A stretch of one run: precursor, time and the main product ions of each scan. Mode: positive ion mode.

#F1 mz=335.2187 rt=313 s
Ion m/z	Int.
335.220	999
333.202	288
184.077	179
157.037	173
229.160	160
149.059	154
239.081	147
275.205	141
196.034	128
306.184	128
319.283	128
149.132	122
217.110	122
311.059	122

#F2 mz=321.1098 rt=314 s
Ion m/z	Int.
321.110	999
133.064	113
151.076	71
243.106	71
105.071	67
176.080	65
259.169	65
125.994	52
265.244	50
290.095	50
292.198	48
189.065	46
238.103	46
319.063	46
147.073	44
295.186	44
155.110	42
189.086	42
286.180	42
95.087	40
139.073	40
171.096	40

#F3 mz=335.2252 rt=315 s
Ion m/z	Int.
335.222	999
266.035	324
105.943	285
150.063	285
254.260	285
173.047	272
241.095	272
113.059	260
333.187	260
136.121	246
292.185	246

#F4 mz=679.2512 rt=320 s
Ion m/z	Int.
365.135	999
337.104	401
366.138	311
338.107	145
367.131	63
514.774	63
105.030	60
641.366	60
522.743	56
471.349	54
629.880	54
283.079	50
208.140	47
415.225	47
563.346	47
580.185	47
363.171	45
456.811	45
523.753	45
555.221	45
641.021	45
145.097	43

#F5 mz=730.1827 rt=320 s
Ion m/z	Int.
434.074	999
416.066	837
435.079	332
413.276	302
105.035	273
197.013	217
160.991	214
418.064	203
337.103	181
149.061	166
371.088	133
730.187	129
417.071	122
415.999	114
697.409	111
242.124	92
552.956	92
310.057	88
426.901	88
209.114	85
416.251	85
286.207	81

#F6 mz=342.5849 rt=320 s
Ion m/z	Int.
149.060	999
105.034	821
163.076	657
283.024	511
267.013	374
340.112	356
212.986	265
194.973	228
238.997	228
265.010	201
150.063	192
106.036	182
285.026	182
150.983	173
269.007	155
284.024	137
280.125	123
197.006	119
268.019	114
213.980	110
233.004	110
244.989	110

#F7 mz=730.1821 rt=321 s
Ion m/z	Int.
434.074	999
416.065	755
149.061	548
197.012	304
435.078	298
179.002	250
417.063	160
105.033	129
160.995	120
215.026	102
436.086	99
149.093	87
236.046	84
418.066	81
180.000	72
259.066	72
260.117	72
296.154	72
327.068	72
571.796	72
177.125	69
494.281	69

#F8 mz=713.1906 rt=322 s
Ion m/z	Int.
399.076	999
417.081	581
149.060	294
400.076	239
179.001	221
197.013	179
105.033	166
215.024	148
160.991	112
418.089	103
216.021	97
397.060	94
207.186	91
337.105	88
124.994	82
145.057	82
286.074	82
223.023	79
239.003	76
399.202	76
97.071	73
271.050	73

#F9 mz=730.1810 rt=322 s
Ion m/z	Int.
434.076	999
416.066	936
149.060	224
105.034	207
179.001	186
435.086	186
417.070	172
730.177	165
160.991	137
215.025	130
436.076	98
338.678	91
399.234	91
408.431	91
177.170	88
727.313	88
135.095	84
327.048	84
161.994	74
210.153	74
360.247	74
480.944	74

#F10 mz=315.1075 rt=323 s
Ion m/z	Int.
149.060	999
105.033	245
150.062	151
106.036	29

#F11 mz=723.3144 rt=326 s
Ion m/z	Int.
337.105	999
338.108	310
645.313	108
409.200	88
339.250	75
646.314	55
411.196	52
607.851	38
624.273	36
266.138	35
339.106	35
487.212	33
569.355	33
192.106	32
410.204	32
484.206	32
584.031	32
647.312	32
338.170	30
124.113	29
336.220	29
472.051	29

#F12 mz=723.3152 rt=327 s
Ion m/z	Int.
337.105	999
338.106	257
409.199	166
339.112	95
285.184	75
645.315	74
339.253	65
720.436	60
225.164	45
410.208	45
169.098	40
721.407	37
208.152	29
340.253	29
345.204	29
647.324	28
646.299	27
173.133	26
181.095	24
129.070	23
146.093	23
147.111	23

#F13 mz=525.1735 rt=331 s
Ion m/z	Int.
525.172	999
337.107	109
366.135	109
523.294	101
436.185	90
440.168	90
481.476	90
346.028	87
523.430	87
361.271	83
345.148	80
380.203	80
240.102	76
265.172	76
270.957	76
319.105	76
405.251	76
143.095	72
133.010	69
144.105	69
227.126	69
283.081	69

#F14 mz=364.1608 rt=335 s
Ion m/z	Int.
364.160	999
243.096	80
209.122	68
253.079	63
205.165	58
199.170	55
347.350	55
221.097	53
251.204	53
356.142	50
361.233	50
195.122	48
198.032	48
215.070	48
261.215	48

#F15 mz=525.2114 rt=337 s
Ion m/z	Int.
525.208	999
522.342	166
153.024	99
253.016	99
209.117	95
245.044	95
281.127	95
330.200	95
498.494	95
310.961	91
482.681	91
105.030	87
218.215	87
227.130	87
303.067	87
340.158	87
494.852	87
504.340	83
164.075	79
185.125	79
211.099	79
299.073	79

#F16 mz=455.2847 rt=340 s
Ion m/z	Int.
455.284	999
266.110	337
252.129	86
356.262	68
189.057	60
411.966	58
252.203	55
292.929	55
310.880	55
453.162	55
380.719	52
384.292	52
193.050	50
246.118	50
267.171	50
272.097	50
314.103	50
415.221	50
425.378	50
453.202	50
437.333	47
434.068	37

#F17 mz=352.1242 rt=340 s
Ion m/z	Int.
352.123	999
140.984	230
332.150	230
247.158	203
250.961	194
107.970	168
193.987	168
225.073	168
270.162	168

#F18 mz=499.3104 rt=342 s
Ion m/z	Int.
499.311	999
252.130	175
266.108	103
225.112	87
455.177	84
197.132	81
111.112	78
124.999	78
149.095	74
337.099	74
469.265	71
310.132	68
478.336	68
129.072	61
211.105	61
267.171	61
334.098	61
340.224	61
378.074	61
407.282	61
409.114	61
497.329	55

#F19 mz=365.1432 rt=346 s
Ion m/z	Int.
307.097	999
105.032	539
163.989	460
362.773	440
243.101	420
334.069	420
205.077	400
304.922	400
363.164	360
323.159	300
363.258	300

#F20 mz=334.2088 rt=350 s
Ion m/z	Int.
149.061	999
105.033	548
207.080	265
116.070	195
179.112	195
110.100	177
279.230	177
299.193	177
259.086	168
289.871	168
316.224	168
150.064	159

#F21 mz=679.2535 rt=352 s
Ion m/z	Int.
337.104	999
365.137	621
338.107	202
367.137	86
366.139	76
339.112	69
317.174	63
341.241	57
677.336	57
399.110	50
320.211	46
105.069	44
171.122	44
314.822	44
508.352	44
117.072	42
121.060	42
212.114	42
385.115	42
209.134	40
660.526	40
336.216	38

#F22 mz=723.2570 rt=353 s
Ion m/z	Int.
381.109	999
385.267	310
382.112	243
383.111	159
384.122	84
396.933	81
207.825	73
382.190	70
450.118	70
196.094	67
226.148	67
224.108	65
243.115	65
245.078	65
443.156	65
128.112	62
153.133	62
193.099	62
138.095	59
210.130	59
215.023	59
251.191	59

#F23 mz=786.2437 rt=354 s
Ion m/z	Int.
444.095	999
462.107	524
445.100	232
463.111	206
105.034	202
163.075	187
160.989	112
786.239	101
315.193	97
205.014	90
207.140	90
399.225	86
221.067	82
398.261	82
725.230	82
164.073	79
261.109	79
366.139	79
389.172	79
549.226	79
255.161	75
267.157	75

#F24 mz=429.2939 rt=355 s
Ion m/z	Int.
429.295	999
196.093	177
427.103	151
182.114	132
105.036	129
163.075	116
246.118	84
179.981	81
225.064	81
223.050	77
315.197	77
427.312	77
405.131	74
141.085	71
131.091	64
157.938	61
266.106	61
411.325	61
164.073	58
365.143	55

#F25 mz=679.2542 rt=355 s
Ion m/z	Int.
337.104	999
365.136	711
338.107	224
366.142	127
335.186	78
240.040	67
295.056	60
300.167	55
444.094	55
186.121	53
441.730	51
518.226	51
227.202	48
241.153	48
611.287	48
646.327	48
663.443	48
105.039	46
209.128	46
299.141	46
337.183	46
450.219	46

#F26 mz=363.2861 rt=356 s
Ion m/z	Int.
163.074	999
164.078	462
105.034	386
305.141	318
343.308	220
131.107	204
219.984	174
99.061	166
192.928	159
242.994	159
273.193	159
106.033	151
333.212	151
164.106	144
243.102	144
333.169	144
160.135	129
361.240	121

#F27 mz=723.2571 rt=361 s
Ion m/z	Int.
381.110	999
382.112	241
383.107	126
365.137	89
321.058	51
377.220	44
283.164	43
121.064	41
130.077	41
105.031	39
381.805	38
437.095	38
185.092	36
263.127	36
383.208	36
554.260	36
196.894	34
373.372	34
655.263	34
95.086	32
196.992	32
382.175	32

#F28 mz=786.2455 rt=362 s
Ion m/z	Int.
444.097	999
462.105	622
105.033	227
445.103	184
340.067	144
786.244	120
163.079	92
164.075	83
463.106	83
125.059	80
366.133	80
101.948	77
219.034	77
300.039	70
387.902	70
464.112	70
568.278	70
291.087	67
305.182	67
368.135	67
608.311	67
176.992	64

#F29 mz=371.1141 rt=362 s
Ion m/z	Int.
105.034	999
371.112	930
163.076	901
106.038	174
309.094	149
296.047	131
311.055	127
253.011	120
357.030	113
209.026	98
191.008	94
369.113	94
132.975	91
293.030	91
318.179	91
317.003	87
167.179	84
179.006	84
355.276	84
169.014	80
192.992	80
195.986	80

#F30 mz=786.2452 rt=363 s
Ion m/z	Int.
444.098	999
462.107	689
105.033	673
463.112	284
163.079	218
275.192	171
340.075	155
786.238	155
445.101	139
160.988	132
215.023	122
197.011	115
322.059	105
399.114	92
106.035	79
583.286	79
135.040	76
323.053	73
341.059	73
359.074	73
444.693	73
185.149	69

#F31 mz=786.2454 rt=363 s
Ion m/z	Int.
444.096	999
462.106	677
105.033	326
340.071	268
445.100	263
446.095	247
463.114	222
365.137	171
786.239	171
197.009	163
163.074	150
381.103	146
443.256	134
107.051	121
98.985	117
210.150	117
204.988	105
129.068	100
161.996	96
223.025	96
227.019	96
292.178	96

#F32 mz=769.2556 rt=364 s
Ion m/z	Int.
427.104	999
445.113	264
428.110	233
365.138	164
179.004	130
163.075	124
429.111	122
446.115	119
197.014	106
399.113	82
105.034	79
323.079	74
162.959	71
177.125	71
139.125	61
184.074	61
204.047	61
237.044	61
254.000	61
99.084	58
538.156	58
706.586	58

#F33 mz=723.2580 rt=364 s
Ion m/z	Int.
381.110	999
382.113	352
383.106	108
379.148	60
365.133	38
380.151	26
366.139	24
194.109	23
284.118	22
255.145	21
381.183	21
384.103	21
685.422	21
331.215	21
391.293	21
408.724	21
472.185	21
553.690	21

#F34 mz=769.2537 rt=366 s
Ion m/z	Int.
427.108	999
428.111	484
445.118	294
399.110	172
197.009	153
105.033	113
179.002	101
295.087	86
365.139	86
237.049	83
468.125	83
201.009	77
302.037	74
323.074	74
373.176	70
429.262	70
275.037	67
365.193	67
195.141	64
215.021	64
369.246	64
441.024	64

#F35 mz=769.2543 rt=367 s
Ion m/z	Int.
427.106	999
445.117	290
428.115	273
365.134	139
215.021	103
429.124	100
446.118	100
105.033	89
367.146	86
439.193	70
159.077	67
245.156	67
595.717	67
338.112	64
106.039	61
275.057	61
137.097	58
163.076	58
266.099	58
421.237	58
425.092	58
444.098	58

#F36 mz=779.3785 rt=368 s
Ion m/z	Int.
365.135	999
366.138	229
437.225	111
534.827	51
125.097	47
147.082	45
415.233	45
518.701	45
777.464	45
259.146	42
400.816	42
441.968	42
559.323	42
579.868	42
618.436	42
367.136	40

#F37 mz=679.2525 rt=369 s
Ion m/z	Int.
365.136	999
337.105	662
366.139	352
338.106	235
367.144	99
338.195	74
105.032	64
131.089	61
455.224	56
151.112	54
298.210	51
337.180	51
402.199	51
410.209	51
175.104	48
369.189	48
439.292	33

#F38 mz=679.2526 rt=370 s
Ion m/z	Int.
365.136	999
337.104	489
338.108	296
366.135	296
367.135	86
187.107	82
557.214	76
156.010	70
339.170	70
571.910	70
616.380	67
635.811	67
667.356	64
460.358	61
642.436	61
207.143	58
409.198	58
506.252	58
656.267	58
355.218	46

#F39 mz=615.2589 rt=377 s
Ion m/z	Int.
337.104	999
613.386	103
338.105	93
595.404	82
471.261	72
217.147	70
177.110	62
230.145	62
382.202	62
457.309	59
129.032	57
133.083	57
247.158	57
185.135	54
211.943	54
339.132	54
507.107	54
451.849	51
469.019	51
474.127	51
243.145	49
301.143	49

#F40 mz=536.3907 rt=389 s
Ion m/z	Int.
536.388	999
527.877	452
530.360	329
534.338	209
528.373	154
533.396	149
439.258	137
529.368	128
133.084	124
334.953	102
249.144	98
307.064	98
485.835	94
490.342	94
513.732	94
169.193	90
233.080	90
436.783	90
483.262	90
505.313	90
219.174	85
285.007	85

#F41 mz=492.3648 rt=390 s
Ion m/z	Int.
492.363	999
483.844	373
486.324	361
484.353	307
490.310	246
133.086	168
265.166	136
484.853	105
486.838	102
392.743	97
490.812	97
393.252	80
301.726	76
199.127	71
89.060	68
243.168	68
404.726	66
139.045	63
261.212	63
367.758	63
320.745	61
489.320	61

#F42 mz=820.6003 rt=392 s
Ion m/z	Int.
820.600	999
804.559	176
817.583	138
221.138	131
818.603	127
803.570	112
499.107	90
781.144	90
309.172	82
499.666	82
177.107	79
307.169	79
765.844	79
268.918	75
384.226	75
271.255	71
316.281	71
481.206	71
617.091	71
772.903	71
257.239	67
265.166	67

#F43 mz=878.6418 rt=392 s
Ion m/z	Int.
878.640	999
861.612	73
271.261	65
794.453	65
440.227	62
317.966	59
480.774	57
131.086	54
223.150	54
309.187	54
342.950	54
417.180	54
619.207	54
850.395	54
557.153	51
570.275	51
700.310	51
337.098	49
133.091	43
876.614	40
877.069	40
862.616	35

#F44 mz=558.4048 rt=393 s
Ion m/z	Int.
558.404	999
549.891	557
552.870	197
550.394	157
177.114	151
133.086	138
552.364	138
111.077	82
375.195	82
188.107	79
298.736	79
345.233	79
556.337	79
233.062	75
303.040	75
371.228	75
523.212	75
550.219	75
553.384	75
555.329	75
102.044	72
144.074	72

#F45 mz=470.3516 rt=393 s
Ion m/z	Int.
461.834	999
462.335	503
470.354	389
464.316	278
370.735	210
337.103	141
177.113	137
373.212	133
451.355	122
463.948	103
210.115	99
362.717	95
468.383	92
133.085	84
446.901	84
453.323	84
179.115	80
313.019	80
386.228	80
350.186	76
421.218	76
456.714	76

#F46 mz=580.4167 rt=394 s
Ion m/z	Int.
580.415	999
572.397	180
177.114	96
574.374	93
105.032	81
309.714	72
321.247	72
480.795	72
562.459	72
577.830	69
146.110	66
414.302	66
482.812	66
506.727	66
549.888	66
554.326	66
572.343	66
578.830	66
270.286	63
572.902	63
113.059	60
239.175	60

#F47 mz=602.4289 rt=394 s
Ion m/z	Int.
602.432	999
594.415	193
600.466	168
594.906	124
365.143	120
133.084	111
494.308	89
593.914	82
134.087	79
279.243	79
472.293	79
541.842	79
331.958	76
585.433	76
596.911	76
484.281	73
323.239	63
429.303	63
595.427	63
161.114	60
166.088	60
389.274	60

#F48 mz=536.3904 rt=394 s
Ion m/z	Int.
536.389	999
530.352	350
527.878	293
528.376	289
133.086	145
528.881	115
436.773	110
177.110	89
437.279	82
317.700	77
134.097	73
428.267	68
409.307	66
123.114	61
124.080	61
144.076	61
437.806	61
498.312	61
530.855	61
340.715	59
490.712	59
298.735	56

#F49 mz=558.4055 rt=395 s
Ion m/z	Int.
558.403	999
549.890	272
133.086	192
550.392	117
556.443	89
550.893	82
458.792	78
163.074	71
339.659	61
102.064	58
419.217	58
552.358	54
450.265	52
547.932	52
549.832	52
551.764	52
552.404	52
553.387	52
322.831	50
323.228	50
331.215	50
348.251	50

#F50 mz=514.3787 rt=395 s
Ion m/z	Int.
514.378	999
506.367	497
505.865	396
506.870	175
417.244	173
414.760	126
133.086	116
508.843	106
177.111	104
417.741	91
512.297	83
476.307	69
406.264	67
508.341	67
512.425	67
221.140	59
243.158	59
345.717	57
359.678	57
496.981	53
262.131	51
323.235	51

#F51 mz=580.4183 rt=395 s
Ion m/z	Int.
580.412	999
571.902	285
574.377	190
574.893	137
333.187	120
459.201	120
543.821	91
326.711	88
327.146	88
572.393	88
574.864	88
265.146	84
386.783	84
573.899	84
575.839	84
133.088	81
339.114	81
381.347	77
480.826	77
111.121	74
573.420	74
296.824	70

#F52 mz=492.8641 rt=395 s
Ion m/z	Int.
483.848	999
484.352	590
492.865	524
486.331	474
392.752	324
484.853	266
486.838	204
323.224	201
393.249	147
395.227	139
384.239	135
243.161	127
131.072	116
175.135	104
395.731	104
487.333	104
364.790	100
484.521	100
125.096	96
141.057	93
217.162	93
309.186	93

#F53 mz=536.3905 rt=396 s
Ion m/z	Int.
536.387	999
528.377	208
527.879	180
133.087	156
533.391	121
530.350	119
437.782	109
528.891	106
436.769	101
530.859	84
520.020	72
494.812	69
339.704	64
276.149	57
383.910	57
113.064	54
166.088	54
191.146	54
268.159	54
274.180	54
296.688	54
516.318	54

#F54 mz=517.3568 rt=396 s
Ion m/z	Int.
517.361	999
514.879	623
514.378	413
505.866	363
506.367	297
133.086	260
508.339	244
515.378	201
508.841	199
509.335	172
506.864	167
428.262	159
417.238	146
414.764	119
507.380	103
515.297	82
396.303	77
265.155	74
514.300	72
177.114	69
188.104	69
323.224	69

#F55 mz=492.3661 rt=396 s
Ion m/z	Int.
492.364	999
483.850	813
484.350	759
133.086	227
486.330	215
384.233	130
475.332	110
486.835	105
392.754	103
487.329	103
484.853	95
289.159	88
393.254	88
395.721	81
114.134	68
124.079	68
375.873	68
490.329	68
117.089	66
177.110	66
261.176	66
459.281	66

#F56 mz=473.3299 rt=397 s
Ion m/z	Int.
462.336	999
470.353	932
464.313	841
464.815	798
461.835	774
133.087	636
470.850	602
373.215	506
471.355	382
462.842	344
370.737	258
265.162	249
177.113	225
163.073	215
371.233	205
362.720	201
465.313	201
276.160	191
362.215	191
373.715	191
183.207	177
221.141	158

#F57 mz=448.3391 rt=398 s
Ion m/z	Int.
439.822	999
442.302	735
440.324	698
448.335	525
442.806	316
348.722	281
340.208	192
351.701	192
349.219	175
133.084	166
445.342	126
351.202	115
443.307	98
271.259	92
111.075	77
144.079	75
350.228	75
386.278	75
302.264	72
439.296	72
425.230	69
102.072	66

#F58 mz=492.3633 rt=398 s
Ion m/z	Int.
492.364	999
483.853	543
484.345	407
489.363	251
484.849	150
395.230	130
133.084	124
486.328	124
486.832	118
384.231	115
487.337	107
353.206	81
409.922	81
475.327	81
230.154	78
347.105	75
484.269	75
243.152	72
385.243	72
367.263	69
443.184	69
199.126	66

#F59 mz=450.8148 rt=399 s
Ion m/z	Int.
450.814	999
442.301	664
439.825	529
440.326	391
448.338	382
442.802	373
448.837	307
340.209	276
362.223	197
133.086	185
348.722	169
443.307	166
188.102	153
351.197	150
232.129	147
221.140	119
440.829	113
183.209	85
329.203	85
341.205	85
124.082	78
141.164	78

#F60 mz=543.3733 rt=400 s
Ion m/z	Int.
543.372	999
541.345	247
296.198	153
221.141	140
177.115	130
133.088	107
227.124	107
354.199	101
541.838	101
304.145	85
113.062	81
199.130	81
540.434	81
534.455	78
535.361	78
178.112	75
316.299	72
541.452	72
205.082	68
297.229	68
350.168	68
370.252	68

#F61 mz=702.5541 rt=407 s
Ion m/z	Int.
685.511	999
686.513	420
503.302	323
133.085	219
183.212	201
265.162	201
315.284	187
177.111	183
365.134	180
687.533	137
353.221	129
441.257	126
504.303	126
161.117	122
221.145	115
407.908	97
309.192	93
189.120	90
421.360	90
271.263	86
175.096	83
225.163	83

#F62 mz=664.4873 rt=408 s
Ion m/z	Int.
660.517	999
365.139	864
644.478	675
433.188	648
430.123	621
658.065	621
237.144	594
164.919	540
224.149	540
239.009	540
284.866	540
307.939	540
325.191	540
633.762	540
194.004	513
337.101	513
405.454	513
497.291	513
528.697	513
646.271	513
643.473	432
661.517	432

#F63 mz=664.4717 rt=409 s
Ion m/z	Int.
664.466	999
661.517	79
461.288	70
660.510	68
337.101	64
365.134	60
256.904	57
287.139	55
305.040	53
354.253	51
490.756	51
439.251	47
127.146	43
275.911	43
436.314	43
226.226	40
266.170	40
283.171	40
385.176	40
523.316	40
642.501	40
662.518	38

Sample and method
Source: Homo sapiens
MS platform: maXis
Sample: material: skin swab
Project: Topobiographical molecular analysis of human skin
